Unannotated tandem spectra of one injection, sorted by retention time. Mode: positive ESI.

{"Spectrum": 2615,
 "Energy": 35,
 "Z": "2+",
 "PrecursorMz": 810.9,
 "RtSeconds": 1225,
 "mz": [308.3,456.5,538.5,665.9,666.5,667.2,671.6,680.1,681.1,722.4,723.2,727.5,728.3,736.6,737.6,788.1,789.1,793.3,794.0,994.5,995.6,1065.5,1066.5,1164.6,1165.5,1166.6,1221.6,1222.6],
 "height": [3,3,2,8,8,6,3,65,13,9,8,4,6,100,25,17,5,9,5,6,2,10,6,19,12,5,10,6]}

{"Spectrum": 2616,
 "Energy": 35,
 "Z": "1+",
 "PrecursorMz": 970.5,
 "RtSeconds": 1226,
 "mz": [412.4,952.5,953.6],
 "height": [1,100,42]}

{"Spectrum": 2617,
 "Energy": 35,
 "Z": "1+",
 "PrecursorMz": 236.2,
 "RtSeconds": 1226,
 "mz": [86.0,87.0,192.1],
 "height": [100,8,1]}

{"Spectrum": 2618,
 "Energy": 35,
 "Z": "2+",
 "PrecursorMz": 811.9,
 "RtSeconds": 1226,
 "mz": [308.3,421.3,456.3,666.1,667.1,680.1,681.0,722.7,723.6,727.3,728.1,736.7,737.6,738.4,788.1,789.1,793.2,793.9,994.5,995.5,1065.6,1066.6,1164.6,1165.6,1166.6,1221.6,1222.6,1223.6],
 "height": [2,2,3,12,2,59,13,11,4,3,5,100,21,3,18,5,6,3,4,4,7,5,17,13,5,8,5,2]}

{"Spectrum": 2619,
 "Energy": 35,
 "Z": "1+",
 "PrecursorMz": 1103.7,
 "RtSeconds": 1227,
 "mz": [339.2,372.5,485.3,486.3,487.0,504.4,536.2,607.4,608.5,632.4,647.4,648.5,665.4,666.3,667.4,745.3,746.5,834.6,875.4,891.5,892.4,893.5,1043.5,1044.6,1045.5,1083.6,1084.6,1085.5],
 "height": [7,3,9,14,3,3,4,11,3,7,17,9,100,32,10,5,3,6,3,10,13,9,29,20,5,22,11,4]}

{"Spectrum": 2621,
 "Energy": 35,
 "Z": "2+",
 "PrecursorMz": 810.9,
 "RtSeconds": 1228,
 "mz": [308.4,456.3,666.2,667.1,671.3,680.1,681.1,714.5,722.6,723.6,727.8,728.5,736.7,737.6,787.9,788.6,793.2,793.9,994.5,995.7,1065.6,1066.7,1164.6,1165.7,1166.7,1221.6,1222.7,1359.7],
 "height": [3,2,22,4,3,53,13,3,17,4,6,2,100,22,7,15,8,4,5,2,9,5,17,13,4,10,6,2]}

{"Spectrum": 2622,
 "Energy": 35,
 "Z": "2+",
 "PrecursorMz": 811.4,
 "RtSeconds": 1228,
 "mz": [308.3,421.3,666.1,667.0,671.0,679.8,680.6,681.5,722.7,723.6,727.8,728.6,736.6,737.6,788.1,788.9,793.1,794.1,994.5,995.6,1065.6,1066.5,1164.7,1165.6,1166.6,1221.6,1222.6,1223.7],
 "height": [4,2,15,5,2,31,25,4,17,4,6,3,100,21,16,3,4,4,3,3,8,4,18,11,5,8,6,2]}

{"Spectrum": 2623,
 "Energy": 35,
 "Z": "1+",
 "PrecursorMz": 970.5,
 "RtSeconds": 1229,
 "mz": [895.1,947.1,952.5,953.5],
 "height": [1,1,100,36]}

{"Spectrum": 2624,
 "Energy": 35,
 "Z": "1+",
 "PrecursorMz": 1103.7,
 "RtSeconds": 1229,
 "mz": [339.4,340.3,485.3,486.3,504.5,536.4,607.4,608.4,632.5,633.3,647.4,648.4,665.3,666.4,667.3,745.5,833.8,834.5,859.4,891.4,892.4,893.4,1043.4,1044.5,1045.5,1083.5,1084.6,1085.6],
 "height": [8,3,13,19,5,4,13,4,7,4,25,11,100,46,12,4,5,5,6,6,16,9,46,27,9,28,11,6]}

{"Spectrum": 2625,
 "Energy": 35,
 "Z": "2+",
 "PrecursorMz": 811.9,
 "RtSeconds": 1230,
 "mz": [308.3,538.3,665.9,666.6,679.8,680.4,681.1,682.1,722.7,723.5,727.7,728.8,736.4,737.1,738.1,788.2,789.1,793.2,794.3,994.5,1065.5,1066.5,1164.6,1165.6,1166.6,1221.7,1222.7,1223.7],
 "height": [6,4,14,15,46,45,19,4,23,6,7,3,90,100,7,24,9,15,7,6,12,7,31,17,6,10,7,4]}

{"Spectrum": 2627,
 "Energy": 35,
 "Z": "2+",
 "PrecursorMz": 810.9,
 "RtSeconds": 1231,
 "mz": [308.2,538.3,658.0,666.1,667.2,680.0,681.1,722.4,723.1,727.6,736.6,737.5,764.0,788.2,789.1,793.5,994.5,995.5,1065.5,1066.7,1067.7,1136.9,1164.6,1165.6,1166.8,1221.6,1222.6,1223.8],
 "height": [4,2,2,18,5,65,10,12,8,5,100,15,2,14,5,9,4,2,10,2,2,2,15,7,4,8,3,2]}

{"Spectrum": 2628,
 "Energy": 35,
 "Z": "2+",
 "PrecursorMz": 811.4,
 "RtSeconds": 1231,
 "mz": [308.3,456.4,626.3,666.1,667.0,680.1,681.1,722.7,723.7,727.7,728.4,736.5,737.1,738.0,787.9,788.6,793.3,794.4,994.4,995.6,1065.5,1066.5,1164.6,1165.6,1166.7,1221.6,1222.7,1223.7],
 "height": [5,4,3,21,7,77,18,26,6,9,3,100,78,9,14,14,12,5,8,3,10,7,27,14,6,10,8,5]}

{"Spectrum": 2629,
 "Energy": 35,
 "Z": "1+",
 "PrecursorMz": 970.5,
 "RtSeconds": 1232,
 "mz": [545.9,602.6,607.7,616.9,643.6,692.6,782.4,807.1,807.8,829.3,839.4,842.3,904.4,907.9,918.4,924.4,925.4,928.9,936.9,938.1,940.3,950.6,951.5,952.5,953.6],
 "height": [2,1,2,2,3,2,3,1,3,2,5,2,3,3,8,7,1,3,2,4,5,3,4,100,52]}

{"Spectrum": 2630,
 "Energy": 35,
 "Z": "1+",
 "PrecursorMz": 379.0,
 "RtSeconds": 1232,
 "mz": [309.9,311.1,312.1],
 "height": [100,17,27]}

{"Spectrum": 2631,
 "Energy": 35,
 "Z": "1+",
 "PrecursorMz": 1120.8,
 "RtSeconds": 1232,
 "mz": [339.2,546.3,567.6,647.5,648.2,665.2,665.8,666.5,667.2,768.8,782.5,811.1,863.9,877.3,879.4,892.5,893.6,894.4,973.3,989.6,1043.3,1044.4,1045.3,1084.7,1085.5,1101.4,1102.6,1103.4],
 "height": [4,5,3,10,8,64,14,57,4,5,5,5,5,4,5,9,32,5,6,6,4,53,5,54,8,8,100,11]}

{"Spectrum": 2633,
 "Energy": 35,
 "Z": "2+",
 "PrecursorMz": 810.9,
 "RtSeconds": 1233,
 "mz": [308.3,456.2,666.1,667.1,671.2,679.8,680.5,681.5,722.5,723.2,727.7,736.4,737.1,738.1,787.9,788.6,793.3,794.0,994.5,995.5,1065.5,1066.5,1164.7,1165.6,1166.6,1221.7,1222.7,1223.6],
 "height": [6,5,35,5,5,68,65,5,12,16,15,100,95,10,15,18,20,4,10,5,15,9,33,17,7,17,9,4]}

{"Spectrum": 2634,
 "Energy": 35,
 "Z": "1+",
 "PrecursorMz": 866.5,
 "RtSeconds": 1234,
 "mz": [394.4,412.4,413.3,440.3,574.4,718.5,720.5,721.6,722.6,830.1,848.3],
 "height": [6,16,3,1,2,3,100,38,6,2,1]}

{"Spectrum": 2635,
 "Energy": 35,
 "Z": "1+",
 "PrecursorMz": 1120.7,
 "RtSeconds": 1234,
 "mz": [480.3,570.6,647.3,648.2,665.3,666.4,667.3,747.0,810.5,860.4,892.9,894.0,940.8,972.1,973.2,978.4,990.2,1043.4,1044.5,1045.7,1083.2,1084.4,1085.7,1093.7,1094.7,1101.8,1102.7,1103.8],
 "height": [2,5,5,5,18,55,9,2,3,4,11,12,4,3,4,6,4,9,40,2,2,9,8,2,4,21,100,5]}

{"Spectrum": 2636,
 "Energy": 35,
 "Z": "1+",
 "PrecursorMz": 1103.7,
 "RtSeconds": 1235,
 "mz": [339.3,485.3,486.3,487.3,504.2,536.4,607.4,608.5,619.4,632.5,647.4,648.4,649.5,665.3,666.4,667.3,668.2,834.5,891.6,892.5,893.4,894.5,988.6,1043.4,1044.5,1045.7,1083.6,1084.6],
 "height": [6,12,15,3,5,4,14,5,3,4,17,14,3,100,31,5,3,7,3,11,10,4,5,35,18,8,25,12]}

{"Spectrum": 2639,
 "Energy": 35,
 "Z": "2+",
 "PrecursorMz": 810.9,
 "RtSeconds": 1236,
 "mz": [308.3,665.9,666.6,671.3,679.8,680.5,681.1,722.7,723.5,727.7,736.4,737.1,738.3,780.0,788.1,789.1,792.8,793.8,994.5,995.6,1065.5,1066.6,1164.6,1165.6,1166.5,1221.6,1222.7,1223.7],
 "height": [7,17,13,5,59,47,22,28,4,7,100,100,5,4,31,13,7,10,8,4,19,10,27,23,7,17,12,4]}

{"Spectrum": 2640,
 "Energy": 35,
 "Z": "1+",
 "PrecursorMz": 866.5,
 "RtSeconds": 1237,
 "mz": [340.1,392.4,394.3,412.3,413.4,414.4,529.6,574.5,575.7,656.8,658.2,687.9,688.9,711.2,720.6,721.5,722.7,736.8,791.2,842.0,846.9,848.4,849.6,850.6],
 "height": [1,1,6,12,3,2,2,2,2,3,1,1,1,1,100,31,13,3,1,1,2,8,1,2]}

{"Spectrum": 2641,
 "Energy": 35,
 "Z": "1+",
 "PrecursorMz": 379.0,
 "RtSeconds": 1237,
 "mz": [310.0,311.0,312.0],
 "height": [100,13,29]}

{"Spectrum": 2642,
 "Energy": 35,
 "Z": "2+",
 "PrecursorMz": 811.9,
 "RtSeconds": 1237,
 "mz": [308.3,456.2,666.1,667.1,679.9,680.6,681.7,722.7,723.4,727.8,728.6,736.4,737.1,738.1,788.1,789.0,793.2,794.2,795.2,994.4,1065.6,1066.6,1164.6,1165.6,1166.6,1221.6,1222.6,1223.8],
 "height": [5,4,27,6,51,56,7,20,5,11,4,98,100,12,25,9,10,6,4,6,12,9,32,19,6,14,11,4]}

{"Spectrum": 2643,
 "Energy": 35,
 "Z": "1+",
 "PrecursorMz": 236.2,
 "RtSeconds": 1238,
 "mz": [86.1,87.1,192.2],
 "height": [100,7,1]}

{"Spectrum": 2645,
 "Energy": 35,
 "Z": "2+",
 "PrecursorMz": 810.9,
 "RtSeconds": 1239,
 "mz": [308.3,421.4,439.3,538.3,665.8,666.7,671.3,680.1,681.1,722.6,723.4,727.8,728.4,736.6,737.6,781.3,788.1,788.9,793.2,794.1,994.5,1065.5,1066.5,1164.6,1165.6,1166.6,1221.5,1222.6],
 "height": [2,2,2,2,10,12,2,56,11,11,5,5,2,100,24,2,18,2,8,5,4,11,5,20,11,6,7,5]}

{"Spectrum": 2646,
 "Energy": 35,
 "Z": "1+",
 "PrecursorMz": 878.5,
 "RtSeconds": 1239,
 "mz": [392.4,406.4,408.7,424.4,425.4,586.5,587.5,732.5,733.5,734.5,829.2,860.7],
 "height": [2,4,1,23,5,5,1,100,42,8,3,1]}

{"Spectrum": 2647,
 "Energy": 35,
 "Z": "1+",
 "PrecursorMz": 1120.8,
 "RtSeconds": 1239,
 "mz": [485.5,625.4,647.7,665.3,666.3,667.4,738.7,763.2,810.5,826.3,870.7,893.0,894.4,896.9,964.6,1007.8,1011.6,1044.6,1045.7,1078.2,1084.7,1085.8,1088.0,1093.8,1094.8,1101.7,1102.5,1103.6],
 "height": [2,3,3,28,50,6,2,2,3,3,2,9,4,3,5,3,3,44,5,2,37,3,9,2,8,19,100,6]}

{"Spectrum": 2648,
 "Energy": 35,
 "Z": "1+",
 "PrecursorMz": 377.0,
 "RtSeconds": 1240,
 "mz": [308.0,309.0,310.1],
 "height": [100,14,84]}

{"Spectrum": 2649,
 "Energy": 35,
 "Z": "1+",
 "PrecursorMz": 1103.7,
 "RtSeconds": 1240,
 "mz": [339.2,391.2,485.3,486.3,487.2,536.3,598.7,607.4,608.4,632.4,647.3,648.4,649.4,665.3,666.4,667.5,745.6,834.4,874.6,892.4,893.3,988.6,1043.5,1044.5,1045.5,1083.7,1084.6,1085.7],
 "height": [5,4,17,13,5,5,4,8,6,7,25,8,4,100,42,7,6,8,3,21,7,5,33,26,6,29,13,7]}

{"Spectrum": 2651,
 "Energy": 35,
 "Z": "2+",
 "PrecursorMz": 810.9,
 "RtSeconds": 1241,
 "mz": [308.3,456.3,538.3,666.1,667.0,671.1,680.1,681.1,722.7,723.5,727.7,728.5,736.7,737.6,788.0,788.7,792.8,793.6,994.5,995.5,1065.5,1066.6,1164.5,1165.6,1166.5,1221.6,1222.6,1223.7],
 "height": [2,2,2,12,3,2,57,8,15,2,5,2,100,20,7,8,3,8,5,3,9,5,17,10,4,6,6,2]}

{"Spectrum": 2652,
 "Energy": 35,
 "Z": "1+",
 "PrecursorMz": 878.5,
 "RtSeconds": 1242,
 "mz": [392.5,394.4,406.5,407.5,408.4,424.4,425.4,586.5,587.5,732.5,733.5,734.6,829.6,848.5],
 "height": [3,1,5,2,1,21,5,2,2,100,33,7,2,2]}

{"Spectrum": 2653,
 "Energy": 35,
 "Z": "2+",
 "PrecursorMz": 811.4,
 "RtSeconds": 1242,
 "mz": [308.3,665.9,666.5,667.7,679.8,680.6,681.5,722.6,723.6,727.7,728.4,736.4,737.1,738.1,788.2,789.1,793.4,994.5,995.5,1065.5,1066.6,1164.6,1165.6,1166.7,1221.6,1222.6,1223.7,1358.7],
 "height": [5,17,19,3,64,57,6,21,5,7,6,89,100,11,27,7,13,9,5,15,8,33,17,7,13,13,4,3]}

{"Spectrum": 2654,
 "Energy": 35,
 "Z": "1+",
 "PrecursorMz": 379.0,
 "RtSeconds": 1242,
 "mz": [308.1,310.0,311.1,312.0],
 "height": [2,100,12,25]}

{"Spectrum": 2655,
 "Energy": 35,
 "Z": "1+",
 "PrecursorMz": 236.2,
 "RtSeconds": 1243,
 "mz": [86.1,87.2,192.1],
 "height": [100,5,1]}

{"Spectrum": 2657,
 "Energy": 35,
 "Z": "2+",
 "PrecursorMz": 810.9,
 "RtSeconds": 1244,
 "mz": [308.3,421.3,456.3,538.4,666.1,667.1,680.1,680.9,681.6,722.6,723.6,727.7,736.7,737.6,787.9,788.6,793.2,794.1,994.5,995.5,1065.5,1066.6,1164.6,1165.6,1166.6,1221.7,1222.7,1223.6],
 "height": [3,2,3,2,20,5,58,10,4,15,2,4,100,24,10,8,7,4,4,2,8,7,21,12,4,8,6,2]}

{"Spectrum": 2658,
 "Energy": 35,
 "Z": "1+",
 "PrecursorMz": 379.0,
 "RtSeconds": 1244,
 "mz": [310.0,311.1,312.0],
 "height": [100,13,29]}

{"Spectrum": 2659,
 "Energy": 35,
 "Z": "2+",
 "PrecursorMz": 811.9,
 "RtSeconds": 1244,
 "mz": [308.3,538.4,666.2,667.1,679.8,680.6,681.5,722.4,723.2,727.7,736.4,737.1,738.0,787.9,788.6,789.7,792.8,793.7,994.4,995.5,1065.6,1066.6,1164.6,1165.6,1166.6,1221.6,1222.6,1223.6],
 "height": [4,4,17,5,46,54,5,13,10,7,81,100,10,18,14,3,3,11,5,3,11,8,24,16,5,11,4,4]}

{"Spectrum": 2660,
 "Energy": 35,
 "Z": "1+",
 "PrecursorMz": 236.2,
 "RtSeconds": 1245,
 "mz": [86.1,87.0],
 "height": [100,5]}

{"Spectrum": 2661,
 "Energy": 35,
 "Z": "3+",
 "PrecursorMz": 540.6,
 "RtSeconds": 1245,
 "mz": [396.3,453.9,456.4,458.1,474.8,482.0,491.5,497.8,498.5,509.8,510.7,511.7,523.3,525.5,526.3,556.3,583.0,625.8,626.4,680.1,681.1,727.6,736.6,737.6,808.3],
 "height": [1,2,3,1,2,4,13,3,1,13,1,1,1,10,2,1,3,1,2,7,1,1,100,21,1]}

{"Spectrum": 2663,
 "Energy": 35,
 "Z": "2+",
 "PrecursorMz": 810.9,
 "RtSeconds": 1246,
 "mz": [308.2,456.3,666.1,667.1,680.1,681.1,722.6,723.6,727.5,728.2,736.4,737.2,764.4,787.9,788.6,789.4,793.1,794.1,994.5,995.6,1065.6,1066.6,1164.6,1165.6,1166.6,1221.6,1222.7,1223.6],
 "height": [5,3,30,8,93,19,24,6,6,9,93,100,3,17,15,5,15,8,7,4,14,7,28,19,6,13,10,3]}

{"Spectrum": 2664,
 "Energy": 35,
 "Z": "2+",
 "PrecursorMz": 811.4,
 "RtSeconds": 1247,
 "mz": [308.3,439.3,538.3,657.5,665.9,666.5,680.1,681.0,722.7,723.6,727.7,728.7,736.6,737.6,788.1,788.9,793.2,794.1,994.5,1065.6,1066.5,1067.7,1164.6,1165.6,1166.8,1221.7,1222.7,1223.6],
 "height": [3,2,2,2,8,10,50,16,14,4,5,2,100,19,15,4,8,3,4,7,5,2,18,12,4,10,5,2]}

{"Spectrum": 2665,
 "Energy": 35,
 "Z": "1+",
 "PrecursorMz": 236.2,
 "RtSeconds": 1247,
 "mz": [86.1,87.1,192.2],
 "height": [100,5,1]}

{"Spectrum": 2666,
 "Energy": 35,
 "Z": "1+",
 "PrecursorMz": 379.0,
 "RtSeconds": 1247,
 "mz": [310.0,311.1,312.2],
 "height": [100,15,32]}

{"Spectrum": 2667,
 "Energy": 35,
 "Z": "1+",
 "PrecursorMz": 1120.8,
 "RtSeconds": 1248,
 "mz": [385.1,391.5,487.3,532.9,534.5,552.4,558.8,571.1,647.5,665.3,666.3,667.5,841.5,869.4,880.8,892.4,893.5,948.2,990.0,1004.1,1010.7,1043.8,1044.6,1084.7,1086.0,1101.7,1102.6,1103.6],
 "height": [3,3,4,4,10,6,4,4,10,25,63,6,6,4,7,20,22,3,4,7,3,8,39,30,4,30,100,7]}

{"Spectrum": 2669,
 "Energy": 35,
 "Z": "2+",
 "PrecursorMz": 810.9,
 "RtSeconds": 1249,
 "mz": [308.3,439.4,538.2,555.3,666.1,667.1,680.1,681.1,722.7,723.5,727.8,728.7,736.4,737.1,738.1,787.9,788.6,793.2,794.0,994.6,1065.5,1066.6,1136.7,1164.6,1165.6,1221.6,1222.7,1223.8],
 "height": [3,3,3,3,23,7,100,17,18,6,10,3,66,79,8,9,13,10,6,6,6,7,4,26,16,10,6,3]}

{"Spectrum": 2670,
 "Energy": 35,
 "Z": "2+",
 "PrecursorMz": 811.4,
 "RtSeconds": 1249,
 "mz": [308.2,439.2,456.4,666.2,667.0,680.1,681.1,682.2,722.7,723.5,727.7,728.7,736.6,737.6,780.4,788.3,789.3,792.8,793.6,994.5,1065.5,1066.6,1164.5,1165.6,1166.7,1221.7,1222.7,1223.7],
 "height": [4,2,3,17,3,52,17,2,18,3,4,2,100,26,3,21,5,6,7,5,8,5,23,12,3,10,5,3]}

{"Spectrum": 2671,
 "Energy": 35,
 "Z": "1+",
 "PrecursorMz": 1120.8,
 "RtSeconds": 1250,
 "mz": [486.3,504.5,570.3,665.0,665.7,666.5,667.3,679.5,803.2,806.0,835.8,876.5,892.3,893.4,897.6,915.4,925.8,973.6,1044.3,1045.5,1083.4,1084.6,1088.6,1093.5,1100.6,1101.6,1102.5,1103.5],
 "height": [5,2,6,16,43,31,4,4,2,3,3,4,3,11,3,3,3,2,37,5,3,14,6,3,4,17,100,6]}

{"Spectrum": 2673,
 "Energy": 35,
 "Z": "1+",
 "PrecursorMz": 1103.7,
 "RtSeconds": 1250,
 "mz": [339.3,485.3,486.2,504.4,514.2,536.4,607.5,608.4,632.4,633.3,637.5,647.3,648.4,665.4,666.3,667.4,834.0,834.9,859.4,875.4,891.6,892.4,893.7,1043.5,1044.5,1083.7,1084.8,1085.7],
 "height": [4,7,10,6,3,4,12,4,7,5,4,21,9,100,34,10,6,6,6,3,5,15,7,34,20,20,9,4]}

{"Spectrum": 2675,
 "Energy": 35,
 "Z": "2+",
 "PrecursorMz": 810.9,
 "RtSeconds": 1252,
 "mz": [308.3,439.4,657.7,666.2,667.1,671.4,679.8,680.6,681.5,722.7,723.7,727.8,736.7,737.6,780.5,787.8,788.7,793.3,794.0,994.5,995.6,1065.5,1066.6,1164.6,1165.6,1166.5,1221.6,1222.7],
 "height": [3,2,2,19,4,2,34,35,4,13,3,4,100,18,3,9,11,9,3,6,2,7,4,20,12,4,8,6]}

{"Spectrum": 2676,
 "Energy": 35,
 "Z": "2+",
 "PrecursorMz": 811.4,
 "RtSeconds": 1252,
 "mz": [290.3,308.3,456.2,665.9,666.5,667.3,680.1,681.1,722.7,723.4,727.7,728.4,736.6,737.6,738.4,788.1,789.2,793.1,794.1,994.5,995.5,1065.5,1066.5,1164.6,1165.6,1166.7,1221.6,1222.5],
 "height": [2,3,2,6,8,4,56,11,19,4,4,4,100,21,3,19,5,8,4,5,3,10,3,20,11,4,10,6]}

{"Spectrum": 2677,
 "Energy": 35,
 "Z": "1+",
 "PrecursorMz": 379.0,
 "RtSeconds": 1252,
 "mz": [310.0,311.1,312.0],
 "height": [100,14,22]}

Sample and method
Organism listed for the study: Solanum melongena
Mass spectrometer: LTQ-FT (Thermo Fisher Scientific)
Sample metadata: tissue: flesh of fruit; cultivar: Senryounigou; organism: Solanum melongena
Title: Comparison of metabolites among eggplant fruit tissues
